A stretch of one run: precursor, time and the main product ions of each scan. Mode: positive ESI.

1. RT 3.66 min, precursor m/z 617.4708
(59.062 7%)  (177.091 24%)  (371.225 16%)  (498.148 6%)  (499.155 14%)  (556.293 9%)  (556.430 86%)  (557.156 8%)  (558.170 100%)  (617.475 74%)

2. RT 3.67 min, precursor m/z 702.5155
(177.090 10%)  (499.139 2%)  (556.420 4%)  (558.167 21%)  (616.170 3%)  (617.179 100%)  (617.476 10%)  (618.179 6%)  (677.232 9%)  (702.515 30%)

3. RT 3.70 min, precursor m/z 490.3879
(100.113 17%)  (371.241 3%)  (383.330 10%)  (383.342 3%)  (421.993 4%)  (423.216 5%)  (423.264 3%)  (423.309 47%)  (423.344 100%)  (490.390 36%)

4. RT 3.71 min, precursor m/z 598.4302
(219.174 9%)  (355.285 100%)  (409.255 56%)  (423.307 20%)  (423.341 45%)  (437.288 66%)  (490.337 12%)  (490.389 94%)  (538.227 9%)  (598.432 99%)

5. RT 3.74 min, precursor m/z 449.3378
(59.062 56%)  (380.095 2%)  (381.298 100%)  (449.336 26%)

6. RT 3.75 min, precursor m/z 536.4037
(181.024 2%)  (184.071 5%)  (240.103 4%)  (299.058 3%)  (366.204 2%)  (369.353 3%)  (381.295 33%)  (449.336 31%)  (449.366 3%)  (536.406 100%)

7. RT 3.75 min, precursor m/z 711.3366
(59.061 13%)  (381.294 8%)  (413.264 16%)  (414.265 7%)  (449.330 6%)  (536.360 19%)  (536.405 100%)  (651.135 12%)  (651.364 7%)  (711.330 82%)

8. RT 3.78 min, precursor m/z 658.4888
(133.064 4%)  (177.090 34%)  (459.257 5%)  (523.201 4%)  (579.261 8%)  (598.426 3%)  (617.180 11%)  (618.182 3%)  (635.323 22%)  (658.488 100%)

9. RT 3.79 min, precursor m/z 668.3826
(177.091 8%)  (353.186 12%)  (459.261 4%)  (539.224 4%)  (595.293 16%)  (617.178 9%)  (651.357 100%)  (658.307 26%)  (658.487 57%)  (668.385 14%)

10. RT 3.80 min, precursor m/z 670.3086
(353.185 6%)  (541.151 11%)  (595.294 8%)  (597.220 26%)  (651.358 72%)  (653.281 100%)  (653.362 12%)  (658.486 7%)  (668.380 13%)  (670.308 24%)

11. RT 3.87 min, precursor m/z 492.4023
(102.128 21%)  (301.140 7%)  (307.109 3%)  (363.173 5%)  (413.266 100%)  (419.233 3%)  (475.297 6%)  (492.404 10%)

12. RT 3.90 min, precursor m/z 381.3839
(191.183 3%)  (296.979 6%)  (319.299 23%)  (336.322 24%)  (341.094 12%)  (357.299 4%)  (358.305 100%)  (358.371 6%)  (374.277 31%)  (381.381 57%)

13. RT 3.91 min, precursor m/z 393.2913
(149.023 82%)  (150.026 100%)  (151.027 55%)  (167.032 20%)  (319.295 17%)  (336.324 30%)  (358.308 70%)  (381.298 57%)  (381.387 42%)  (393.296 65%)

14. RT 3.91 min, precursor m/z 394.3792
(59.062 100%)  (149.023 52%)  (150.027 58%)  (151.027 47%)  (281.159 11%)  (336.339 12%)  (348.331 17%)  (358.308 21%)  (381.291 11%)  (394.376 30%)

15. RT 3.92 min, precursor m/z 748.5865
(184.071 5%)  (219.170 2%)  (358.307 8%)  (413.266 86%)  (431.272 2%)  (564.354 3%)  (564.437 100%)  (748.581 20%)

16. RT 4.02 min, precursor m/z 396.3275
(157.105 2%)  (161.135 2%)  (313.285 6%)  (326.282 4%)  (338.275 4%)  (365.321 4%)  (383.241 5%)  (383.333 67%)  (383.357 1%)  (396.326 100%)

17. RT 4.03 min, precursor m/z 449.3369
(59.062 100%)  (156.147 3%)  (174.148 3%)  (297.280 14%)  (351.323 3%)  (398.338 8%)  (398.357 6%)  (430.391 59%)  (449.335 43%)

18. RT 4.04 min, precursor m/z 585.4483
(59.063 20%)  (435.169 21%)  (436.182 19%)  (456.385 24%)  (477.229 14%)  (478.388 100%)  (526.379 36%)  (526.442 27%)  (526.470 17%)  (585.446 46%)

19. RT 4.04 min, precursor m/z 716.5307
(177.089 42%)  (376.940 4%)  (439.342 25%)  (477.213 6%)  (478.393 41%)  (526.437 59%)  (585.443 37%)  (616.178 5%)  (699.530 7%)  (716.534 100%)

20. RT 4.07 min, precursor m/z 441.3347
(149.023 8%)  (150.026 4%)  (167.033 2%)  (280.163 2%)  (303.287 3%)  (304.294 2%)  (392.286 13%)  (409.327 12%)  (424.250 2%)  (441.333 100%)

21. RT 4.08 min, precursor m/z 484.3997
(175.015 11%)  (231.075 8%)  (304.296 4%)  (333.264 3%)  (355.203 21%)  (411.265 45%)  (424.360 5%)  (441.333 100%)  (443.340 8%)  (467.321 7%)

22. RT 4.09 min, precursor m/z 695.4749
(219.173 100%)  (355.207 21%)  (411.264 28%)  (441.336 10%)  (484.298 9%)  (484.348 12%)  (484.397 28%)  (580.534 32%)  (678.440 29%)  (695.471 56%)

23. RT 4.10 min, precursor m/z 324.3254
(135.119 7%)  (149.023 75%)  (153.077 6%)  (156.136 8%)  (193.143 5%)  (265.124 8%)  (279.093 14%)  (279.131 12%)  (282.142 4%)  (324.325 100%)

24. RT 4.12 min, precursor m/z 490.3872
(100.113 10%)  (301.140 4%)  (301.154 5%)  (391.286 3%)  (411.945 6%)  (413.266 100%)  (429.238 12%)  (490.391 11%)

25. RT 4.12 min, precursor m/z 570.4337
(177.090 20%)  (355.250 4%)  (377.228 7%)  (383.284 4%)  (413.266 19%)  (429.248 5%)  (489.246 5%)  (507.263 5%)  (549.375 100%)  (570.433 18%)

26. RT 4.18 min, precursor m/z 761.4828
(179.105 3%)  (184.072 10%)  (219.173 90%)  (436.340 3%)  (544.415 4%)  (572.398 10%)  (572.449 28%)  (614.182 6%)  (744.456 8%)  (761.486 100%)

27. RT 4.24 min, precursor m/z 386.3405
(147.074 6%)  (241.183 7%)  (325.337 20%)  (326.344 9%)  (368.324 18%)  (371.199 28%)  (371.317 14%)  (371.357 6%)  (371.384 15%)  (386.344 100%)

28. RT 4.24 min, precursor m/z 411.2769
(147.064 14%)  (241.177 14%)  (259.188 29%)  (351.251 8%)  (369.270 33%)  (371.227 8%)  (371.313 100%)  (386.345 23%)  (387.282 10%)  (388.342 15%)

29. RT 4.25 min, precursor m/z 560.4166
(259.190 29%)  (353.269 30%)  (355.283 58%)  (369.264 26%)  (371.244 67%)  (371.315 100%)  (399.272 31%)  (411.276 36%)  (411.307 12%)  (560.424 61%)

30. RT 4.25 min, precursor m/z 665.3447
(279.232 23%)  (355.282 15%)  (371.240 13%)  (371.310 16%)  (399.269 10%)  (531.271 12%)  (559.469 100%)  (560.402 16%)  (576.390 13%)  (576.494 35%)

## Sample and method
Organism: Mus musculus
Preparation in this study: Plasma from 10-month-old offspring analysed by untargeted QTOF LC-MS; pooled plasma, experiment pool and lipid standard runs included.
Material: plasma
Treatment: maternal Western diet plus BPA
Time: 10 months
Project: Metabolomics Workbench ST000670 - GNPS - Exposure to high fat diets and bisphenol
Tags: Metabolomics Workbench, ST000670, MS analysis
